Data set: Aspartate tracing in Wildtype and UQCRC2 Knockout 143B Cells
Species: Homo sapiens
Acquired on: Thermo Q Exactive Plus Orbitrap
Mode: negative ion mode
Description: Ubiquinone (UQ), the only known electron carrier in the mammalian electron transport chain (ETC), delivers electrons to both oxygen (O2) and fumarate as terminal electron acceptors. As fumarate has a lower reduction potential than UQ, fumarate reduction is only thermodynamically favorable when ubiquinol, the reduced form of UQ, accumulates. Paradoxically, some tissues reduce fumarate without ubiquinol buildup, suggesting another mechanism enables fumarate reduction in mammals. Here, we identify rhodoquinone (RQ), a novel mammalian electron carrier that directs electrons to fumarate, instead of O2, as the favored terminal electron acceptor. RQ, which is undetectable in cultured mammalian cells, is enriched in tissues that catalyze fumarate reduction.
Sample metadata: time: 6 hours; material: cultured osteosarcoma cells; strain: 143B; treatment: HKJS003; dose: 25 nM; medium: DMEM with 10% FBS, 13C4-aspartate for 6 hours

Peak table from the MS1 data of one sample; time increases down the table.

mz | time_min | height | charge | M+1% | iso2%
146.045 | 8.00 | 5.1e4 | - | - | -
182.856 | 8.00 | 3.0e4 | - | - | -
305.103 | 8.00 | 2.9e4 | - | - | -
242.096 | 8.00 | 2.6e4 | - | - | -
250.112 | 8.00 | 2.4e4 | - | - | -
319.090 | 8.01 | 3.0e4 | - | - | -
211.083 | 8.03 | 1.5e5 | - | - | -
209.946 | 8.03 | 1.1e5 | - | - | -
213.016 | 8.03 | 4.0e4 | - | - | -
228.063 | 8.03 | 4.0e4 | - | - | -
88.002 | 8.03 | 3.4e4 | - | - | -
317.111 | 8.03 | 3.0e4 | - | - | -
72.008 | 8.05 | 2.3e5 | - | - | -
130.050 | 8.05 | 2.1e5 | - | - | -
551.171 | 8.05 | 1.9e5 | - | - | -
245.923 | 8.05 | 1.9e5 | - | - | -
247.920 | 8.05 | 1.5e5 | - | - | -
107.035 | 8.05 | 1.5e5 | - | - | -
298.114 | 8.05 | 1.1e5 | - | - | -
808.276 | 8.05 | 7.2e4 | - | - | -
211.942 | 8.05 | 5.3e4 | - | - | -
119.047 | 8.05 | 5.3e4 | - | - | -
134.035 | 8.05 | 5.1e4 | - | - | -
148.050 | 8.05 | 4.9e4 | - | - | -
338.019 | 8.05 | 4.6e4 | - | - | -
243.077 | 8.05 | 3.8e4 | - | - | -
608.137 | 8.05 | 2.6e4 | - | - | -
188.092 | 8.05 | 2.3e4 | - | - | -
609.130 | 8.06 | 1.0e5 | - | - | -
120.054 | 8.08 | 7.8e4 | - | - | -
336.021 | 8.08 | 5.9e4 | - | - | -
177.859 | 8.08 | 5.5e4 | - | - | -
178.858 | 8.08 | 4.7e4 | - | - | -
191.066 | 8.08 | 4.7e4 | - | - | -
176.858 | 8.08 | 3.5e4 | - | - | -
99.007 | 8.08 | 2.8e4 | - | - | -
144.865 | 8.08 | 2.5e4 | - | - | -
118.053 | 8.10 | 8.2e4 | - | - | -
249.916 | 8.10 | 7.4e4 | - | - | -
680.243 | 8.10 | 5.0e4 | 1 | 43 | 53
